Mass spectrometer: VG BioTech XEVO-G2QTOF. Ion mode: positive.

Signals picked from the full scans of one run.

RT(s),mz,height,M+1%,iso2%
325,169.086,2.6e2,-,-
329,449.232,7.5e1,-,-
331,467.253,1.2e2,-,-
351,469.259,2.4e2,-,-
351,125.097,2.5e1,-,-
417,172.084,5.2e1,-,-
